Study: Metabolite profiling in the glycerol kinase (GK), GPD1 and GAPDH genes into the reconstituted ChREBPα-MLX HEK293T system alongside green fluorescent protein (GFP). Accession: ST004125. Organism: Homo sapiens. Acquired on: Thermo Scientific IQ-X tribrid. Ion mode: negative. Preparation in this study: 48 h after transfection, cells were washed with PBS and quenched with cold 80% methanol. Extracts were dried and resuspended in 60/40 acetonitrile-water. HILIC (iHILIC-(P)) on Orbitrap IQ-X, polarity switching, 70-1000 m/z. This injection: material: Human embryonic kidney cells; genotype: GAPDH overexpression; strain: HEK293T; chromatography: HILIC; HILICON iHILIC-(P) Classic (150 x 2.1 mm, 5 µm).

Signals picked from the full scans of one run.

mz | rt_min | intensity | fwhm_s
118.998 | 9.15 | 1.2e5 | 10
439.096 | 9.18 | 5.1e4 | 10
75.009 | 9.18 | 4.3e4 | 22
386.016 | 9.18 | 1.4e4 | 8
289.115 | 9.21 | 3.7e4 | 8
172.958 | 9.21 | 2.6e4 | 30
96.972 | 9.21 | 2.4e4 | 8
116.959 | 9.23 | 1.4e5 | 24
194.906 | 9.23 | 1.1e5 | 13
154.965 | 9.23 | 6.6e4 | 17
306.076 | 9.23 | 5.8e4 | 21
95.980 | 9.23 | 4.8e4 | 50
116.035 | 9.23 | 4.2e4 | 370
170.996 | 9.23 | 3.1e4 | 22
91.029 | 9.23 | 2.9e4 | 56
272.883 | 9.23 | 2.5e4 | 11
665.154 | 9.23 | 2.2e4 | 8
330.059 | 9.23 | 1.8e4 | 10
195.906 | 9.23 | 1.7e4 | 16
234.913 | 9.23 | 1.5e4 | 8
536.068 | 9.26 | 5.6e4 | 8
165.019 | 9.26 | 4.7e4 | 38
111.009 | 9.26 | 3.6e4 | 41
513.096 | 9.26 | 2.9e4 | 8
424.076 | 9.26 | 2.8e4 | 6
96.977 | 9.26 | 2.2e4 | 23
347.109 | 9.26 | 1.8e4 | 6
681.149 | 9.26 | 1.5e4 | 8
191.020 | 9.29 | 1.6e5 | 44
174.041 | 9.29 | 1.3e5 | 6
187.042 | 9.29 | 6.6e4 | 13
103.999 | 9.29 | 5.0e4 | 10
100.986 | 9.29 | 4.6e4 | 13
124.007 | 9.29 | 3.9e4 | 6
160.949 | 9.29 | 2.6e4 | 25
369.976 | 9.29 | 1.8e4 | 9
440.950 | 9.29 | 1.6e4 | 8
441.997 | 9.29 | 1.6e4 | 8
218.103 | 9.29 | 1.4e4 | 6
545.006 | 9.31 | 7.7e4 | 6
371.925 | 9.31 | 7.3e4 | 6
250.973 | 9.31 | 4.8e4 | 9
676.001 | 9.31 | 2.3e4 | 6
463.036 | 9.31 | 2.2e4 | 8
323.028 | 9.31 | 2.2e4 | 9
309.956 | 9.31 | 1.7e4 | 8
349.977 | 9.31 | 1.6e4 | 9
360.104 | 9.31 | 1.5e4 | 9
168.521 | 9.31 | 1.4e4 | 8
119.976 | 9.31 | 1.4e4 | 9
532.029 | 9.34 | 5.4e4 | 8
219.562 | 9.34 | 3.6e4 | 8
440.132 | 9.34 | 3.0e4 | 9
685.109 | 9.34 | 2.3e4 | 6
304.061 | 9.34 | 1.4e4 | 9
131.046 | 9.36 | 1.2e5 | 6
519.051 | 9.36 | 4.0e4 | 6
152.002 | 9.36 | 2.7e4 | 8
356.999 | 9.36 | 2.7e4 | 9
199.001 | 9.36 | 2.2e4 | 9
209.030 | 9.39 | 9.1e4 | 8
174.041 | 9.39 | 8.8e4 | 6
325.071 | 9.39 | 8.2e4 | 6
275.088 | 9.39 | 7.1e4 | 8
349.054 | 9.39 | 4.4e4 | 8
333.094 | 9.39 | 3.9e4 | 6
476.518 | 9.39 | 3.2e4 | 8
787.987 | 9.39 | 3.1e4 | 6
465.476 | 9.39 | 2.5e4 | 6
194.022 | 9.39 | 2.2e4 | 13
308.978 | 9.42 | 8.9e4 | 8
211.001 | 9.42 | 4.8e4 | 6
638.005 | 9.42 | 1.6e4 | 5
770.023 | 9.42 | 1.3e4 | 6
748.054 | 9.42 | 1.3e4 | 8
587.978 | 9.44 | 1.9e5 | 9
545.968 | 9.44 | 1.8e5 | 11
252.490 | 9.44 | 1.1e5 | 9
770.470 | 9.44 | 1.1e5 | 8
281.463 | 9.44 | 9.2e4 | 8
625.934 | 9.44 | 8.8e4 | 9
264.976 | 9.44 | 8.6e4 | 8
543.940 | 9.44 | 7.6e4 | 11
271.464 | 9.44 | 7.1e4 | 8
792.440 | 9.44 | 6.9e4 | 8
293.486 | 9.44 | 6.5e4 | 8
138.971 | 9.44 | 6.3e4 | 14
535.948 | 9.44 | 6.2e4 | 8
90.971 | 9.44 | 5.4e4 | 11
282.462 | 9.44 | 4.7e4 | 8
91.030 | 9.44 | 4.5e4 | 56
563.934 | 9.44 | 4.5e4 | 9
524.961 | 9.44 | 4.2e4 | 6
106.041 | 9.44 | 4.1e4 | 12
109.041 | 9.44 | 4.0e4 | 8
538.943 | 9.44 | 3.2e4 | 6
126.496 | 9.44 | 3.2e4 | 9
278.871 | 9.44 | 3.0e4 | 8
567.937 | 9.44 | 2.9e4 | 8
83.025 | 9.44 | 2.8e4 | 8
312.464 | 9.44 | 2.8e4 | 8
576.946 | 9.44 | 2.7e4 | 8
126.499 | 9.44 | 2.4e4 | 9
546.934 | 9.44 | 2.3e4 | 9
789.445 | 9.44 | 2.3e4 | 8
410.913 | 9.44 | 2.3e4 | 6
539.942 | 9.44 | 2.2e4 | 6
617.989 | 9.44 | 2.1e4 | 9
565.959 | 9.44 | 2.1e4 | 9
652.170 | 9.44 | 1.8e4 | 8
800.431 | 9.44 | 1.7e4 | 6
260.861 | 9.44 | 1.7e4 | 8
280.949 | 9.44 | 1.5e4 | 6
140.046 | 9.44 | 1.5e4 | 81
131.989 | 9.44 | 1.5e4 | 8
311.469 | 9.44 | 1.4e4 | 8
107.036 | 9.44 | 1.4e4 | 9
560.955 | 9.44 | 1.4e4 | 6
122.036 | 9.44 | 1.2e4 | 9
346.055 | 9.47 | 7.5e4 | 12
308.491 | 9.47 | 5.9e4 | 8
74.994 | 9.47 | 5.4e4 | 11
476.989 | 9.47 | 3.2e4 | 6
276.980 | 9.47 | 2.7e4 | 8
158.925 | 9.47 | 2.5e4 | 8
89.021 | 9.47 | 2.5e4 | 22
263.488 | 9.47 | 2.5e4 | 8
135.045 | 9.47 | 2.2e4 | 58
561.945 | 9.47 | 2.2e4 | 8
73.029 | 9.47 | 2.1e4 | 55
549.939 | 9.47 | 2.0e4 | 11
116.900 | 9.47 | 1.7e4 | 30
78.961 | 9.47 | 1.6e4 | 6
252.992 | 9.47 | 1.5e4 | 8
99.989 | 9.47 | 1.4e4 | 12
393.072 | 9.49 | 1.0e5 | 8
565.912 | 9.49 | 2.9e4 | 12
190.035 | 9.49 | 1.8e4 | 6
118.992 | 9.49 | 1.7e4 | 85
146.046 | 9.52 | 1.1e5 | 9
832.048 | 9.52 | 1.9e4 | 8
415.520 | 9.52 | 1.7e4 | 8
288.084 | 9.52 | 1.5e4 | 15
75.771 | 9.52 | 1.4e4 | 8
75.772 | 9.52 | 1.3e4 | 8
88.988 | 9.54 | 1.9e5 | 9
151.038 | 9.54 | 1.2e5 | 8
130.033 | 9.54 | 1.1e5 | 8
607.173 | 9.54 | 7.1e4 | 6
569.238 | 9.54 | 5.9e4 | 8
226.942 | 9.54 | 4.9e4 | 8
288.959 | 9.54 | 4.7e4 | 6
210.972 | 9.54 | 4.2e4 | 8
105.019 | 9.54 | 2.1e4 | 11
302.010 | 9.54 | 2.0e4 | 8
170.997 | 9.54 | 1.7e4 | 8
262.963 | 9.54 | 1.4e4 | 14
244.952 | 9.54 | 1.4e4 | 8
108.038 | 9.54 | 1.3e4 | 8
370.978 | 9.57 | 2.0e5 | 6
289.995 | 9.57 | 5.1e4 | 6
403.009 | 9.57 | 4.4e4 | 6
125.024 | 9.57 | 4.3e4 | 9
194.906 | 9.57 | 3.8e4 | 6
187.025 | 9.57 | 2.3e4 | 6
244.997 | 9.57 | 1.9e4 | 6
341.039 | 9.57 | 1.8e4 | 6
196.895 | 9.57 | 1.7e4 | 6
218.013 | 9.57 | 1.6e4 | 6
166.975 | 9.57 | 1.6e4 | 8
222.941 | 9.57 | 1.3e4 | 6
248.973 | 9.59 | 1.4e5 | 23
742.067 | 9.59 | 1.0e5 | 8
284.911 | 9.59 | 8.8e4 | 6
683.165 | 9.59 | 7.5e4 | 6
341.079 | 9.59 | 6.4e4 | 8
309.506 | 9.59 | 3.0e4 | 8
338.066 | 9.59 | 2.4e4 | 6
620.020 | 9.59 | 1.3e4 | 8
134.895 | 9.62 | 5.1e4 | 14
116.928 | 9.62 | 3.6e4 | 17
83.025 | 9.62 | 1.8e4 | 16
136.892 | 9.62 | 1.6e4 | 14
187.042 | 9.62 | 1.3e4 | 9
403.555 | 9.65 | 1.2e4 | 8
643.116 | 9.67 | 3.1e4 | 9
143.915 | 9.67 | 2.1e4 | 8
603.955 | 9.67 | 2.0e4 | 9
321.055 | 9.67 | 1.8e4 | 9
259.839 | 9.67 | 1.3e4 | 8
195.927 | 9.70 | 1.0e5 | 8
97.959 | 9.70 | 8.7e4 | 8
232.883 | 9.70 | 7.8e4 | 8
174.937 | 9.70 | 7.6e4 | 11
387.035 | 9.70 | 6.0e4 | 8
134.916 | 9.70 | 6.0e4 | 9
289.068 | 9.70 | 5.8e4 | 8
176.917 | 9.70 | 5.4e4 | 8
293.534 | 9.70 | 4.4e4 | 8
216.909 | 9.70 | 4.3e4 | 8
118.942 | 9.70 | 4.2e4 | 9
499.978 | 9.70 | 4.1e4 | 8
271.057 | 9.70 | 3.8e4 | 8
686.042 | 9.70 | 2.8e4 | 6
89.021 | 9.70 | 1.8e4 | 8
103.999 | 9.70 | 1.4e4 | 22
111.947 | 9.70 | 1.2e4 | 8
196.885 | 9.72 | 3.1e4 | 9
252.915 | 9.72 | 2.2e4 | 11
243.018 | 9.72 | 1.5e4 | 6
194.906 | 9.75 | 1.5e4 | 8
116.900 | 9.75 | 1.3e4 | 8
275.088 | 9.78 | 1.7e5 | 8
173.016 | 9.80 | 4.7e4 | 6
243.062 | 9.80 | 4.3e4 | 9
173.020 | 9.80 | 1.3e4 | 9
132.030 | 9.83 | 4.3e4 | 9
130.033 | 9.83 | 1.6e4 | 9
304.061 | 9.88 | 1.7e5 | 6
610.112 | 9.88 | 1.6e5 | 7
633.125 | 9.88 | 1.5e5 | 9
338.048 | 9.88 | 1.5e5 | 6
917.219 | 9.88 | 1.3e5 | 6
152.785 | 9.88 | 1.1e5 | 8
304.553 | 9.88 | 8.8e4 | 9
152.789 | 9.88 | 7.9e4 | 8
255.233 | 9.88 | 6.6e4 | 14
296.063 | 9.88 | 5.4e4 | 8
76.267 | 9.88 | 4.8e4 | 8
709.117 | 9.88 | 4.8e4 | 11
113.036 | 9.88 | 4.7e4 | 9
76.268 | 9.88 | 4.5e4 | 6
244.952 | 9.88 | 4.1e4 | 6
212.075 | 9.88 | 4.0e4 | 17
111.020 | 9.88 | 3.7e4 | 6
668.062 | 9.88 | 3.6e4 | 8
84.009 | 9.88 | 3.6e4 | 15
122.025 | 9.88 | 3.5e4 | 15
667.063 | 9.88 | 3.2e4 | 6
185.056 | 9.88 | 3.1e4 | 8
482.102 | 9.88 | 2.9e4 | 6
71.014 | 9.88 | 2.9e4 | 8
153.036 | 9.88 | 2.9e4 | 8
73.029 | 9.88 | 2.8e4 | 17
569.550 | 9.88 | 2.7e4 | 12
301.549 | 9.88 | 2.7e4 | 8
779.126 | 9.88 | 2.6e4 | 6
353.004 | 9.88 | 2.6e4 | 8
152.534 | 9.88 | 2.5e4 | 9
604.105 | 9.88 | 2.3e4 | 9
245.006 | 9.88 | 2.3e4 | 7
174.041 | 9.88 | 2.3e4 | 14
325.071 | 9.88 | 2.2e4 | 6
202.072 | 9.88 | 2.2e4 | 12
254.078 | 9.88 | 2.1e4 | 11
144.030 | 9.88 | 2.0e4 | 11
143.046 | 9.88 | 1.9e4 | 9
205.035 | 9.88 | 1.8e4 | 8
123.025 | 9.88 | 1.7e4 | 6
133.052 | 9.88 | 1.7e4 | 22
307.080 | 9.88 | 1.6e4 | 7
607.168 | 9.88 | 1.6e4 | 6
171.077 | 9.88 | 1.6e4 | 15
76.392 | 9.88 | 1.6e4 | 6
153.040 | 9.88 | 1.6e4 | 6
119.035 | 9.88 | 1.5e4 | 18
137.024 | 9.88 | 1.4e4 | 15
83.014 | 9.88 | 1.3e4 | 11
218.103 | 9.88 | 1.3e4 | 11
395.087 | 9.88 | 1.2e4 | 12
83.025 | 9.90 | 2.8e4 | 8
246.062 | 9.90 | 2.3e4 | 8
171.041 | 9.90 | 1.4e4 | 14
276.558 | 9.90 | 1.4e4 | 8
191.009 | 9.95 | 1.9e5 | 8
217.016 | 9.95 | 1.9e5 | 9
744.082 | 9.95 | 1.8e5 | 8
191.033 | 9.95 | 9.5e4 | 11
554.122 | 9.95 | 7.3e4 | 9
130.999 | 9.95 | 4.6e4 | 6
191.006 | 9.95 | 4.3e4 | 20
191.003 | 9.95 | 4.0e4 | 11
109.041 | 9.95 | 3.6e4 | 9
243.472 | 9.95 | 3.5e4 | 5
825.140 | 9.95 | 2.8e4 | 5
283.264 | 9.95 | 2.7e4 | 79
103.040 | 9.95 | 2.1e4 | 14
295.807 | 9.95 | 2.0e4 | 12
191.720 | 9.95 | 1.9e4 | 12
72.009 | 9.95 | 1.7e4 | 14
110.036 | 9.95 | 1.5e4 | 9
336.016 | 9.95 | 1.5e4 | 8
118.041 | 9.95 | 1.4e4 | 12
230.999 | 9.98 | 1.7e5 | 9
465.982 | 9.98 | 4.2e4 | 9
216.020 | 9.98 | 3.9e4 | 9
191.010 | 10.01 | 1.5e5 | 11
405.016 | 10.01 | 9.2e4 | 6
293.997 | 10.01 | 6.7e4 | 14
168.999 | 10.01 | 5.8e4 | 6
228.975 | 10.01 | 5.2e4 | 9
74.994 | 10.01 | 5.1e4 | 6
114.996 | 10.01 | 4.7e4 | 8
191.035 | 10.01 | 4.6e4 | 8
126.989 | 10.01 | 4.4e4 | 8
372.970 | 10.01 | 3.6e4 | 11
95.006 | 10.01 | 3.3e4 | 9
154.998 | 10.01 | 3.2e4 | 9
255.995 | 10.01 | 1.9e4 | 9
421.002 | 10.01 | 1.8e4 | 6
116.900 | 10.01 | 1.8e4 | 29
273.010 | 10.01 | 1.6e4 | 8
190.323 | 10.01 | 1.6e4 | 14
167.991 | 10.01 | 1.4e4 | 8
117.004 | 10.01 | 1.3e4 | 11
391.032 | 10.01 | 1.2e4 | 6
275.017 | 10.03 | 1.5e5 | 9
184.955 | 10.03 | 2.0e4 | 9
442.971 | 10.03 | 1.4e4 | 6
268.955 | 10.03 | 1.4e4 | 9
773.196 | 10.06 | 4.8e4 | 9
273.001 | 10.06 | 2.3e4 | 9
386.095 | 10.06 | 1.6e4 | 11
696.957 | 10.08 | 1.5e4 | 8
356.387 | 10.11 | 9.7e4 | 8
493.945 | 10.13 | 1.3e5 | 8
273.464 | 10.13 | 1.2e5 | 8
252.961 | 10.13 | 8.9e4 | 8
290.967 | 10.13 | 5.7e4 | 8
520.916 | 10.13 | 4.2e4 | 12
522.940 | 10.13 | 3.9e4 | 6
547.936 | 10.13 | 3.9e4 | 9
564.951 | 10.13 | 3.8e4 | 9
109.041 | 10.13 | 3.8e4 | 6
392.903 | 10.13 | 3.7e4 | 8
546.069 | 10.13 | 3.0e4 | 9
554.499 | 10.13 | 2.9e4 | 6
83.025 | 10.13 | 2.8e4 | 9
602.907 | 10.13 | 2.3e4 | 9
473.473 | 10.13 | 2.0e4 | 8
505.431 | 10.13 | 1.8e4 | 8
240.977 | 10.13 | 1.6e4 | 8
281.972 | 10.13 | 1.4e4 | 8
111.020 | 10.16 | 9.5e4 | 9
301.531 | 10.16 | 3.9e4 | 9
90.971 | 10.16 | 2.7e4 | 22
74.994 | 10.19 | 3.1e4 | 12
542.886 | 10.19 | 2.1e4 | 12
308.978 | 10.19 | 1.5e4 | 9
512.923 | 10.19 | 1.4e4 | 9
175.025 | 10.21 | 3.5e4 | 8
262.057 | 10.21 | 2.0e4 | 9
354.043 | 10.21 | 1.3e4 | 12
205.035 | 10.26 | 1.0e5 | 8
366.026 | 10.26 | 1.4e4 | 8
773.197 | 10.29 | 9.4e4 | 9
386.095 | 10.29 | 4.5e4 | 8
172.958 | 10.29 | 2.3e4 | 20
326.074 | 10.29 | 1.3e4 | 8
386.033 | 10.32 | 1.9e5 | 8
304.061 | 10.32 | 4.9e4 | 8
303.458 | 10.32 | 3.3e4 | 9
96.977 | 10.32 | 2.4e4 | 19
585.954 | 10.32 | 2.2e4 | 9
607.924 | 10.32 | 2.2e4 | 8
112.986 | 10.34 | 1.7e5 | 22
194.906 | 10.34 | 3.9e4 | 8
192.513 | 10.34 | 1.9e4 | 8
116.900 | 10.34 | 1.4e4 | 22
134.895 | 10.37 | 6.2e4 | 9
131.035 | 10.37 | 2.4e4 | 49
99.009 | 10.37 | 2.3e4 | 11
136.892 | 10.37 | 1.8e4 | 11
338.004 | 10.37 | 1.4e4 | 16
161.009 | 10.40 | 9.4e4 | 8
73.029 | 10.40 | 5.1e4 | 8
511.080 | 10.40 | 1.4e4 | 6
83.025 | 10.42 | 2.2e4 | 8
304.078 | 10.45 | 7.2e4 | 9
286.068 | 10.45 | 3.1e4 | 8
678.984 | 10.47 | 1.5e5 | 9
503.946 | 10.47 | 1.4e5 | 8
154.998 | 10.47 | 7.2e4 | 9
272.972 | 10.47 | 6.6e4 | 8
376.944 | 10.47 | 6.3e4 | 17
421.467 | 10.47 | 3.5e4 | 6
169.492 | 10.47 | 3.4e4 | 9
252.469 | 10.47 | 3.4e4 | 8
716.940 | 10.47 | 3.3e4 | 13
821.972 | 10.47 | 3.3e4 | 8
402.010 | 10.47 | 3.2e4 | 11
259.022 | 10.47 | 3.2e4 | 11
360.970 | 10.47 | 2.9e4 | 17
843.942 | 10.47 | 2.2e4 | 8
281.480 | 10.47 | 2.2e4 | 8
264.975 | 10.47 | 1.9e4 | 8
546.952 | 10.47 | 1.7e4 | 8
84.747 | 10.47 | 1.7e4 | 9
521.957 | 10.47 | 1.6e4 | 8
360.958 | 10.47 | 1.5e4 | 9
